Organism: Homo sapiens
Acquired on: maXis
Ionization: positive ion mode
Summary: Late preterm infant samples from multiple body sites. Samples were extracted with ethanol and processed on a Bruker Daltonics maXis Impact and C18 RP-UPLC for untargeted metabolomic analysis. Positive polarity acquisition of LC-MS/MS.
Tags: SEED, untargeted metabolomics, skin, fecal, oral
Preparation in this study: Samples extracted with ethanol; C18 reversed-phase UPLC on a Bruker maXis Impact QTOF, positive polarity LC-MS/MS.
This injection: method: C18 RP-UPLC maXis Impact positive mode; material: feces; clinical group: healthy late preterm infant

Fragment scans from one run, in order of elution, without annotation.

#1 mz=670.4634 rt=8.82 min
strong (>30%): 670.464
weak (<5%): 447.297 175.134 505.338 621.419 389.256 186.128 117.092 563.385 331.215

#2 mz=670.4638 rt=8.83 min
strong (>30%): 670.464
weak (<5%): 117.092 389.254 447.296 175.133 563.382 505.339 407.206 621.424 371.243

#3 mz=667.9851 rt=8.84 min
strong (>30%): 447.298 505.332 117.092 665.499 389.257 175.136 621.425 157.104 331.212 186.126

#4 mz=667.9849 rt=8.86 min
strong (>30%): 447.298 389.253 175.132 117.092 505.339 563.387 157.104 186.126 157.122 313.204

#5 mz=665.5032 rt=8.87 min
strong (>30%): 117.091 175.134 663.473 665.506 621.425 447.296 389.257 505.343 157.105 115.075

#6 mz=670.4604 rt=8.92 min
strong (>30%): 670.457
medium (5-30%): 115.076 459.325 667.508
weak (<5%): 667.447 117.092 668.505 668.442 667.081 325.203

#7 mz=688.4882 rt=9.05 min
strong (>30%): 117.091 175.132 389.250 505.334 447.293 563.380 233.176 621.414 679.461 157.102

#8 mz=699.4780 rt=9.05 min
strong (>30%): 699.478
weak (<5%): 117.091 389.249 447.291 563.379 505.336 331.208 175.133 621.418 679.463

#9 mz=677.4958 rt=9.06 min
strong (>30%): 365.136 337.105
medium (5-30%): 366.139 338.107 117.091 108.085
weak (<5%): 175.133 87.045

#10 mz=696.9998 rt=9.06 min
strong (>30%): 117.090 693.458 389.251 505.337 563.377 447.293 694.456 621.419 175.133 115.076

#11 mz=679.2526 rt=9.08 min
strong (>30%): 365.136 337.105
medium (5-30%): 366.139 338.108
weak (<5%): 108.087 367.140 117.090 175.134 115.074

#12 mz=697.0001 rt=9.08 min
strong (>30%): 505.336 563.372 175.133 447.291 693.456 117.092 389.255 186.125 331.211 115.075

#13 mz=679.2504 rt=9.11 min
strong (>30%): 365.135 337.104
medium (5-30%): 366.139 338.108
weak (<5%): 367.140 677.450

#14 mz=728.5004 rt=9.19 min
strong (>30%): 728.499
weak (<5%): 447.294 724.967 175.132 563.378 117.092 725.469 389.254 621.417 505.336

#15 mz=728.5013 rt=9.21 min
strong (>30%): 728.500
weak (<5%): 505.334 389.255 563.377 724.969 447.297 621.422 679.460 117.088 186.125

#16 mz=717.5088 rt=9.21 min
strong (>30%): 117.091 447.292 389.251 175.133 505.337 233.176 563.377 621.424 331.209 679.464

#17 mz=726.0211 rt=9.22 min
strong (>30%): 117.091 175.133 389.251 447.292 679.464 505.335 186.124 724.471 563.380 233.174

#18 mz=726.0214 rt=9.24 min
strong (>30%): 447.294 117.091 175.133 389.250 505.333 621.417 563.375 724.470 679.459 233.173

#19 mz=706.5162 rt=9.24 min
strong (>30%): 365.137 117.090
medium (5-30%): 366.139 108.086 175.133 115.075 157.121 87.044 233.173 137.107

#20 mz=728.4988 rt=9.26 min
strong (>30%): 728.500
weak (<5%): 337.105 505.337 117.089 447.293 389.251 621.421 563.372 679.460 175.132

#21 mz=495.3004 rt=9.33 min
strong (>30%): 495.300
medium (5-30%): 494.568 495.569

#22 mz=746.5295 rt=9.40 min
strong (>30%): 184.073 117.090 447.292 505.334 389.252 175.133
medium (5-30%): 563.376 233.174 621.417 679.464

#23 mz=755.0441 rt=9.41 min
strong (>30%): 117.090 447.295 505.335 233.174 389.252 186.124 563.376 175.131 621.417 679.463

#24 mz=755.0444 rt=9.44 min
strong (>30%): 447.294 505.335 175.132 389.250 117.090 563.378 621.417 186.124 679.462 233.176

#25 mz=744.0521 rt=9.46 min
strong (>30%): 447.294 117.090 505.335 389.251 184.073 175.133 563.377 115.075 233.176 621.419

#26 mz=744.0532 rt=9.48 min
strong (>30%): 117.091 175.133 505.333 447.293 389.252 115.074 621.419 563.377 184.072 679.462

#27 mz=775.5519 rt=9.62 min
strong (>30%): 117.091 175.132 447.294 505.335 184.073 389.251 563.377 621.418 233.174 679.462

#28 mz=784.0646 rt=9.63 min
strong (>30%): 447.292 117.090 505.333 389.251 621.419 563.376 175.132 737.506 186.123 679.461

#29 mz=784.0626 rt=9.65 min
strong (>30%): 447.292 117.090 175.132 563.378 621.419 505.336 389.251 679.462 186.124 233.174

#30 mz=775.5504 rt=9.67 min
strong (>30%): 117.091 505.333 447.292 389.251 175.132 563.374 679.463 621.420 115.075 157.121

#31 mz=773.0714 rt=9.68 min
strong (>30%): 447.293 117.091 175.132 505.335 389.251 621.420 563.378 115.075 679.464 184.072

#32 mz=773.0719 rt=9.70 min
strong (>30%): 117.090 447.294 175.133 771.519 389.249 505.336 621.417 115.075 563.377 184.072

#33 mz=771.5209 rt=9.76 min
strong (>30%): 771.519
medium (5-30%): 184.073 115.074 447.292 621.422 737.497 679.457 505.334
weak (<5%): 389.249 175.133

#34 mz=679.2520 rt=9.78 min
strong (>30%): 365.136 337.105
medium (5-30%): 366.140 338.107

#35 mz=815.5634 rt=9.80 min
strong (>30%): 815.562
medium (5-30%): 505.333 447.292 621.419 117.091
weak (<5%): 679.464 563.375 389.251 175.132 184.072

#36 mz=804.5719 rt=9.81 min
strong (>30%): 117.091 447.292 175.133 679.462 389.248 563.373 505.331 621.417 737.497 157.121

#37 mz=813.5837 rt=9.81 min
strong (>30%): 447.292 563.377 117.091 505.333 621.418 679.457 389.252 175.133 737.497 233.174

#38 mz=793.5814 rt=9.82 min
strong (>30%): 117.091 175.133 108.086 184.073 157.122 137.106 115.075 233.173 87.044
medium (5-30%): 166.127

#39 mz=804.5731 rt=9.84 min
strong (>30%): 117.091 447.292 175.132 505.335 563.377 389.250 115.075 621.418 679.459 737.503

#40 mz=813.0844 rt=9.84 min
strong (>30%): 505.333 621.421 117.090 447.293 563.377 389.251 175.132 679.462 233.174 737.506

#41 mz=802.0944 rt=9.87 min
strong (>30%): 117.091 447.293 175.133 505.334 621.419 563.376 389.251 679.461 157.121 115.075

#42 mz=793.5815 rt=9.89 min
strong (>30%): 117.091 108.086 175.133 157.122 87.044 115.075 233.174 137.107 99.081
medium (5-30%): 184.073

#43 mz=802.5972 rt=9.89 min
strong (>30%): 447.294 117.091 505.335 175.132 389.251 563.375 801.042 621.420 800.537 679.459

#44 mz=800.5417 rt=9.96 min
strong (>30%): 800.539
medium (5-30%): 175.134 117.091 389.252 505.339 447.294 115.075 737.501 621.418 563.382

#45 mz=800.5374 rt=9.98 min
strong (>30%): 800.539
medium (5-30%): 447.291 175.133 389.250 157.121 563.378 184.072 679.467 621.415 505.335

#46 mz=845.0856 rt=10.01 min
strong (>30%): 845.086
medium (5-30%): 843.580 447.292 505.335 563.374 389.249 117.091 621.419 679.462
weak (<5%): 186.124

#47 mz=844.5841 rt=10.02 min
strong (>30%): 844.585
medium (5-30%): 447.294 505.335 563.376 621.420 389.251 117.091 679.461
weak (<5%): 737.499 175.132

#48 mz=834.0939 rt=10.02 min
strong (>30%): 117.091 447.292 175.133 389.251 621.417 505.334 563.376 679.459 157.122 737.505

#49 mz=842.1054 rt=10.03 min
strong (>30%): 175.133 563.377 117.091 505.334 186.123 679.459 389.252 621.420 447.293 737.500

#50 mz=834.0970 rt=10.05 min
strong (>30%): 175.132 117.091 447.294 505.335 389.251 679.459 563.375 621.419 233.175 157.121

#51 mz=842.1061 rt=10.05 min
strong (>30%): 505.334 117.091 447.294 621.420 679.460 175.132 563.372 389.252 186.124 737.501

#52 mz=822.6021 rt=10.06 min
strong (>30%): 117.091 175.133 108.086 157.122 115.076 233.174 137.105
medium (5-30%): 87.045 99.081 166.126

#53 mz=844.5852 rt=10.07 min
strong (>30%): 844.584
medium (5-30%): 563.376 505.335 621.417 679.461 447.292 117.091
weak (<5%): 389.250 737.503 175.132

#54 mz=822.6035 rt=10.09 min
strong (>30%): 117.090 175.133 108.086 115.075 157.122 233.175 137.106 87.044 99.081
medium (5-30%): 166.128

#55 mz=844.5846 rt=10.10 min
strong (>30%): 844.585
medium (5-30%): 505.334 621.420 447.293 117.090 563.377 679.462
weak (<5%): 389.250 737.502 175.132

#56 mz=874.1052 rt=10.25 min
strong (>30%): 874.108
medium (5-30%): 872.599 679.463 621.423 447.294 505.335 563.377 389.251 117.091 737.503

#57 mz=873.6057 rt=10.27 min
strong (>30%): 873.604
medium (5-30%): 563.376 621.418 505.332 737.499 389.251 447.293 117.091 175.132 186.124

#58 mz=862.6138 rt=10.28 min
strong (>30%): 117.090 175.133 447.291 157.122 233.174 389.250 621.421 505.335 563.374 737.501

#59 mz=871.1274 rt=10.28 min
strong (>30%): 117.091 621.421 563.376 679.460 175.132 505.335 447.292 737.503 389.252 795.544

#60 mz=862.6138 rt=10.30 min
strong (>30%): 117.091 175.132 447.295 505.334 233.175 679.462 389.251 621.418 157.121 563.374
